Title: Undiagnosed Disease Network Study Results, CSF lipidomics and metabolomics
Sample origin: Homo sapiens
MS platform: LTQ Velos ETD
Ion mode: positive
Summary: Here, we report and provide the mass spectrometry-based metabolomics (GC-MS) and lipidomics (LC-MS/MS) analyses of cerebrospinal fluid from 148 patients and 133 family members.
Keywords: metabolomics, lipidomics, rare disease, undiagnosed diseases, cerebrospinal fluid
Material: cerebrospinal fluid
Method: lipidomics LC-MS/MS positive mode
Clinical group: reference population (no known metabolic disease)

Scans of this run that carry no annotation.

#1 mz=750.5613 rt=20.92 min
184.074	100
185.078	19
186.078	5

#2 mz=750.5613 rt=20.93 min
184.069	100
185.031	14
364.353	6
390.417	8
625.521	6
626.589	16
663.511	25
707.525	11
732.805	8
733.697	6

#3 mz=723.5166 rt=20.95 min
599.598	20
663.500	50
664.545	100
665.698	5
705.468	26
706.543	24

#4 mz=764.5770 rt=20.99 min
102.128	100
184.074	14

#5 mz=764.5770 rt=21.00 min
184.041	61
336.416	26
378.359	76
404.409	25
583.750	39
663.533	100
704.485	27
706.571	25
726.607	56
728.584	87
734.413	23
736.976	20
746.548	79
747.570	52

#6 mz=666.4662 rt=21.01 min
440.208	5
441.212	13
442.213	8
495.267	4
496.272	32
497.275	97
498.278	100
552.339	10
553.337	59
554.340	86
609.399	6
610.404	30

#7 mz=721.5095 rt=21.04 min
268.249	43
291.149	55
351.347	42
371.262	48
390.419	46
408.182	55
417.410	57
458.302	64
487.026	42
572.354	64
589.511	50
661.758	68
662.735	48
703.765	100

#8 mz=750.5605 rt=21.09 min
184.056	100
185.097	26
609.650	52
625.638	17
626.587	20
663.541	18
690.672	13
691.586	17
707.048	27
707.757	41
712.626	13
731.916	14
732.647	30
733.601	22

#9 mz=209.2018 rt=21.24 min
113.117	5
124.145	18
139.094	33
149.057	46
151.184	9
153.163	11
166.201	9
167.080	42
191.064	100
192.241	31

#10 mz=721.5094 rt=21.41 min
184.065	100
185.046	7
479.220	5
647.212	5
661.649	10
663.584	4
703.371	18
704.302	7

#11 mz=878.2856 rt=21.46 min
237.082	16
607.220	4
828.649	19
829.318	100

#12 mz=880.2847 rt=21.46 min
163.061	5
223.065	4
237.080	100
238.081	27
239.077	21
311.099	6

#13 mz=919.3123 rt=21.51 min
492.426	36
768.906	50
769.757	25
798.609	26
812.695	24
818.750	69
833.537	28
834.712	100
856.469	32
858.767	28
859.602	29
860.762	34
861.691	35
901.668	50

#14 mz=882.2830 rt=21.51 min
163.061	5
237.080	100
238.081	44
239.077	61
240.078	11
241.073	4
311.098	4
313.096	5

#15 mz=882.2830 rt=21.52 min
237.025	7
239.062	5
832.676	23
833.297	100

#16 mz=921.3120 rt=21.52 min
492.284	23
504.328	22
571.435	24
677.293	23
678.712	33
705.509	27
836.711	73
838.545	35
839.673	23
860.771	99
861.574	100
862.701	37
863.533	34
903.807	78

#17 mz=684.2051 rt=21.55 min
149.046	28
207.034	8
221.085	45
225.044	27
239.096	14
267.000	9
281.053	18
285.011	18
299.063	11
341.019	100
355.072	65
359.030	71
400.986	15
429.091	39

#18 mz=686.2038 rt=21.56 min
149.046	50
221.085	63
225.044	42
341.020	92
342.020	52
343.018	100
355.072	61
356.072	36
357.070	65
359.031	68
360.031	33
361.028	71
429.091	23
431.089	53

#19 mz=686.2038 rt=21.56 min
341.050	7
342.019	5
343.006	9
355.085	11
356.092	6
357.109	17
429.097	49
430.137	35
431.095	100

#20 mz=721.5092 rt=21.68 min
94.117	6
123.041	6
141.019	6
158.980	6
178.950	6
181.137	7
184.074	100
206.147	6
237.219	6
252.060	6
287.185	7
291.732	7
544.870	7
587.079	7

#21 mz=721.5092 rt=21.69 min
184.045	70
385.139	17
465.302	15
535.337	18
577.410	15
591.463	24
633.542	21
636.133	35
661.396	99
662.555	17
663.569	46
702.772	28
703.650	100
704.554	37

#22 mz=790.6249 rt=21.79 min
184.054	100
185.023	26
186.041	10

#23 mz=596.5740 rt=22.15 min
181.235	6
411.300	10
467.405	12
522.379	10
523.394	33
536.404	14
537.509	23
538.584	25
552.166	9
555.502	7
561.505	8
578.363	47
579.510	100
587.525	7

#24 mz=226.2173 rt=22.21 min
72.042	3
86.098	23
100.123	26
123.076	4
140.155	1
141.094	12
150.138	4
166.090	16
167.143	20
168.178	6
184.215	2
208.162	7
209.177	4
226.215	100

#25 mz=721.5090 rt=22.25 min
97.921	21
136.826	21
184.074	100
482.264	29
506.328	27
597.656	22
675.163	25

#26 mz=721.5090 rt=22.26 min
184.093	32
437.348	22
445.278	26
475.205	22
591.359	35
633.415	27
636.477	58
661.236	81
663.214	63
677.469	28
685.054	26
702.602	35
703.390	100
704.564	65

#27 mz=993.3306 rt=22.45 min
827.835	22
843.625	20
907.706	24
908.654	29
932.685	21
933.781	27
934.866	15
935.783	43
957.002	26
957.815	10
974.850	21
975.798	100
976.930	42
984.330	14

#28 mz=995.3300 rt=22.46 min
695.643	14
827.637	15
845.070	18
853.797	13
907.250	14
909.815	20
934.698	19
935.682	38
936.827	31
937.785	19
957.870	18
959.144	17
977.462	100
980.708	42

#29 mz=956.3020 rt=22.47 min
223.065	5
237.080	100
238.081	40
239.077	43
240.078	8
311.099	4

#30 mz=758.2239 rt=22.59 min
147.066	15
149.046	55
221.085	48
225.044	27
239.096	14
281.052	100
285.011	11
299.063	66
341.019	72
344.978	15
355.071	46
359.030	49
415.039	56
429.091	18

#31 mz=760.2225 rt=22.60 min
149.046	88
221.085	55
225.044	34
281.052	100
282.053	44
283.050	35
299.063	65
341.019	59
343.017	36
355.071	38
359.030	46
415.038	36
416.039	33
417.036	35

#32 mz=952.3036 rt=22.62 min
237.046	12
903.158	100

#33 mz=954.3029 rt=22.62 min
163.062	4
223.065	5
237.080	100
238.081	25
239.077	17
311.099	5

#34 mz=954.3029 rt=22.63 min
237.031	7
905.155	100

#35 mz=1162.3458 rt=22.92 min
555.312	20
754.529	16
774.442	18
812.629	24
813.684	24
1041.616	24
1077.408	24
1086.105	24
1102.177	40
1112.825	100
1127.224	23
1130.826	19
1144.001	19
1154.164	31

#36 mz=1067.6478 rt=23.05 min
787.334	14
843.398	74
899.460	92
955.522	100
1011.586	20

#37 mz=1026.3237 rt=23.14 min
237.080	100
311.099	5
1024.764	8

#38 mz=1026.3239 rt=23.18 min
223.065	8
237.080	100
238.081	24
239.077	14
311.099	6

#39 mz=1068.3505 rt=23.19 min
503.435	6
613.614	4
760.780	4
784.646	8
787.517	31
956.729	9
1011.728	12
1012.699	100
1050.396	4

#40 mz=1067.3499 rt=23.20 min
955.675	15
1011.731	100

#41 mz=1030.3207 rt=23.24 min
223.065	8
237.080	100
238.081	37
239.077	37
240.078	7
311.099	4

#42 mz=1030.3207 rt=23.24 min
237.083	6
980.265	36
981.321	100

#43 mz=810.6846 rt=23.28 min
146.982	24
184.074	34
250.253	9
251.255	6
262.254	43
263.257	39
264.271	28
310.055	6
398.894	5
587.212	6
626.588	15
627.590	100
630.615	10
751.586	40

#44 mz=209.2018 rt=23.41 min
100.079	20
135.122	5
138.068	6
148.991	57
151.036	4
152.138	64
153.153	18
163.168	5
167.045	31
168.054	6
182.204	100
191.183	81
192.151	38
206.252	9

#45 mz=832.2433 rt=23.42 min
147.066	8
149.046	29
221.085	48
225.044	17
239.096	14
267.000	10
281.052	48
285.011	20
299.063	33
341.019	27
355.071	100
359.030	17
400.986	11
415.039	24

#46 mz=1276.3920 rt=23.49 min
603.393	33
1005.767	32
1047.768	28
1116.961	31
1169.998	27
1190.721	30
1191.842	55
1216.016	28
1216.879	49
1227.026	36
1240.120	29
1241.244	50
1258.409	27
1259.171	100

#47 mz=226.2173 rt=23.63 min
86.111	25
100.100	22
123.131	4
127.128	2
141.103	14
150.107	5
166.138	20
167.174	18
168.161	7
169.180	2
184.198	2
208.173	5
209.200	4
226.220	100

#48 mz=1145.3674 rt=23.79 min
369.179	64
791.988	100
833.492	63
845.758	69
1015.800	49
1017.460	60
1037.925	76
1060.733	52
1063.517	77
1088.260	64
1101.058	54
1108.890	85
1127.214	80
1128.084	51

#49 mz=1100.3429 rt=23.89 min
755.396	5
829.239	4
1051.362	100

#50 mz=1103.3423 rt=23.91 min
1043.036	5
1052.859	6
1054.294	100
1074.945	5

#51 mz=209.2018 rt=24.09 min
124.094	17
138.097	6
139.126	44
149.036	55
151.112	6
152.187	64
153.104	15
167.031	23
182.213	100
191.054	64
192.159	29

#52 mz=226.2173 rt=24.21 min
83.056	4
86.112	83
123.135	15
141.112	53
150.176	27
155.141	9
165.199	7
166.118	100
167.172	85
208.159	31

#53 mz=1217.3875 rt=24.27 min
413.278	28
811.246	20
867.942	11
868.859	11
915.749	18
939.641	38
1075.071	45
1129.129	33
1132.086	100
1143.065	14
1158.082	21
1159.371	17
1182.038	13
1198.954	15

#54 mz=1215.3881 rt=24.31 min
774.788	20
1008.561	44
1057.324	18
1065.899	22
1130.828	24
1132.727	18
1148.422	18
1151.097	35
1155.800	20
1166.076	17
1179.893	31
1185.137	18
1194.759	27
1197.170	100

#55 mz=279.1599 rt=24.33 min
149.024	100
279.157	5

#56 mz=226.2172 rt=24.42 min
72.074	3
86.082	23
100.109	25
141.113	10
150.143	5
166.110	26
167.166	22
169.164	2
180.217	1
208.151	5
209.088	4
226.220	100

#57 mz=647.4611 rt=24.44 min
147.118	1
189.165	1
291.116	1
347.179	4
385.231	2
403.242	1
441.294	13
442.298	2
591.400	3
592.403	1
647.462	100

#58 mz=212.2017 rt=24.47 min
100.121	100
122.081	8
124.161	10
127.049	12
136.159	5
140.156	9
141.163	98
151.195	8
152.173	69
153.112	43
154.172	18
169.215	12
194.145	38
195.170	20

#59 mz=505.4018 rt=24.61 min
253.094	22
281.125	17
283.105	17
417.140	21
429.263	16
445.253	37
446.171	36
447.154	40
448.288	22
469.325	13
487.376	93
488.487	66
496.816	100
497.482	78

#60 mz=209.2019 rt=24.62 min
100.107	45
121.053	8
124.133	34
149.048	56
151.119	6
152.195	100
167.181	50
181.157	8
191.230	94
192.201	62

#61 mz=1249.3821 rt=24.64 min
149.047	4
207.071	6
223.065	10
225.046	4
237.080	100
238.081	23
239.076	9
431.238	4

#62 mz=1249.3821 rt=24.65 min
223.064	13
237.080	100
238.080	18
311.097	6

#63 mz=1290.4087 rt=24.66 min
631.389	66
879.188	73
905.270	53
989.830	66
1037.952	95
1056.780	98
1140.024	56
1185.963	81
1190.124	69
1206.046	56
1206.823	44
1217.890	54
1233.505	100
1240.214	87

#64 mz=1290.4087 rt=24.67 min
575.012	46
601.556	31
780.014	34
788.688	63
848.199	54
885.711	40
1155.786	66
1205.615	95
1211.476	39
1243.150	54
1245.978	55
1257.739	47
1271.947	100
1272.745	44

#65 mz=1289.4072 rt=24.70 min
907.996	28
974.616	38
979.682	25
989.296	31
1168.981	38
1204.414	30
1242.742	30
1245.357	58
1246.692	67
1247.638	29
1253.991	34
1256.184	24
1271.729	100
1281.239	49

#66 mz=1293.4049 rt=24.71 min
629.506	22
936.653	65
958.110	36
977.099	97
1073.467	49
1121.960	26
1131.176	100
1170.813	47
1210.776	48
1226.653	69
1234.310	22
1236.986	64
1240.395	51
1263.115	47

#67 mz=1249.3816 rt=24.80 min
979.407	4
1200.764	27
1201.434	100

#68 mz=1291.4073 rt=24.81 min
911.455	55
945.160	82
962.662	49
1010.102	70
1088.494	66
1124.481	53
1130.808	69
1173.959	43
1206.152	51
1232.882	77
1246.057	44
1259.453	84
1273.064	100
1273.743	47

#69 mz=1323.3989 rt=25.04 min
132.156	4
163.061	5
223.064	11
237.080	100
238.081	17
239.076	10
281.053	4
291.835	4
311.100	7
758.632	5

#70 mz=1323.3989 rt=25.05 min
149.046	4
156.929	4
163.060	5
207.070	8
223.065	16
237.080	100
238.080	16

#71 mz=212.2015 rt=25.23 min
58.066	4
72.048	55
86.108	100
100.086	58
123.119	15
127.100	6
140.185	6
141.123	44
142.122	5
152.127	35
153.123	17
166.077	4
170.207	5
194.124	22

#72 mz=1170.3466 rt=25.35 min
490.324	11
519.441	59
521.388	13
764.347	13
785.598	39
1020.022	12
1055.372	14
1058.507	15
1110.322	36
1113.878	35
1134.484	13
1151.935	55
1152.949	100
1153.860	32

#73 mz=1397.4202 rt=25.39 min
140.843	5
223.064	14
237.080	100
238.080	18
239.078	9
261.073	5
311.099	7
486.189	5
561.147	5
658.629	5
685.894	6
976.532	6
1018.608	6
1359.206	6

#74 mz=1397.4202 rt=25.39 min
149.044	4
207.070	8
223.064	17
237.080	100
238.081	12
480.060	4
1076.112	4
1313.633	4

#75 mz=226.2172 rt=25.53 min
100.131	92
123.124	13
141.098	61
150.130	31
166.162	100
167.213	75
169.183	9
180.141	5
209.140	16

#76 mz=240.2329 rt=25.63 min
86.099	17
100.080	100
140.155	5
141.105	27
154.171	9
155.115	12
164.191	17
169.183	5
180.149	45
181.163	84
182.154	14
194.187	7
222.143	16
223.191	17

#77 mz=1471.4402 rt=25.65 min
1201.355	7
1421.771	11
1422.625	64
1423.444	100

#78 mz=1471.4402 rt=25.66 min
1200.312	7
1420.867	22
1421.610	52
1422.349	100

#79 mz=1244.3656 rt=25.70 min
559.513	30
674.769	30
872.624	14
895.764	9
929.270	47
1160.142	47
1185.678	49
1194.051	32
1209.222	27
1210.135	50
1225.044	29
1226.859	100
1228.111	27

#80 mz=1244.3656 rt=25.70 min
399.176	15
571.084	12
796.883	10
906.869	12
938.663	15
1112.920	9
1117.059	7
1193.303	19
1208.165	8
1213.973	11
1224.390	11
1226.333	100
1227.342	78
1235.629	41

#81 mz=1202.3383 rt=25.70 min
149.045	68
221.085	92
225.044	68
239.096	35
267.000	22
281.052	100
285.011	44
299.063	67
341.019	84
344.978	18
355.071	79
359.031	54
400.986	19
415.038	36

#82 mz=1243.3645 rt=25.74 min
521.454	17
659.622	19
1022.259	10
1070.367	11
1083.645	24
1092.839	31
1110.963	29
1134.912	41
1179.776	31
1192.789	15
1198.180	22
1207.047	15
1225.050	100
1226.071	51

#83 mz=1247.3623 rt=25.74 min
577.373	12
594.515	9
698.745	17
985.797	17
1033.161	39
1097.548	13
1111.495	24
1161.433	25
1162.212	11
1182.200	40
1194.507	9
1208.883	14
1224.719	54
1229.056	100

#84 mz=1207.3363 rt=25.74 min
149.046	100
221.086	75
223.081	28
225.043	68
281.052	50
283.048	47
299.066	33
341.019	33
343.016	29
355.068	35
357.068	37
468.896	26
951.245	30
1192.295	33

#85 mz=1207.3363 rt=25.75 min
280.986	5
355.048	8
356.134	7
357.069	9
429.071	9
430.092	10
431.047	14
432.057	9
504.147	4
505.179	10
506.120	7
507.198	4
1190.359	8
1207.348	100

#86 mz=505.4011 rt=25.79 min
253.115	9
281.113	10
283.005	19
343.140	6
415.985	6
417.120	11
445.327	7
446.335	5
447.278	6
459.430	5
487.490	35
488.230	11
497.088	32
505.408	100

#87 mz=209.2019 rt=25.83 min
138.140	7
139.114	64
149.095	42
152.153	77
153.149	19
166.178	8
167.040	42
182.227	100
191.156	94
192.190	44

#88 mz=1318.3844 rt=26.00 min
984.951	72
1059.833	60
1169.361	41
1170.220	41
1198.312	37
1234.592	59
1260.123	100
1276.263	37
1278.142	37
1282.236	26
1283.044	83
1285.057	54
1301.142	30
1302.121	44

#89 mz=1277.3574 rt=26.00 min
147.067	27
149.046	89
221.085	100
225.044	78
239.096	33
281.052	91
282.052	26
285.011	50
299.063	68
300.063	25
341.019	72
342.020	22
355.072	62
359.030	48

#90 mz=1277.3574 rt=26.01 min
281.049	37
282.024	14
325.052	14
341.033	28
355.067	100
356.055	39
357.065	38
429.106	91
430.096	43
431.095	39
503.075	59
504.144	30
505.081	29
1261.480	27

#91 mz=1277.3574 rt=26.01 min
149.046	87
221.085	100
225.044	75
239.096	25
281.052	89
282.052	21
285.011	38
299.063	56
341.020	81
344.975	20
355.072	83
356.072	27
359.030	38
415.039	22
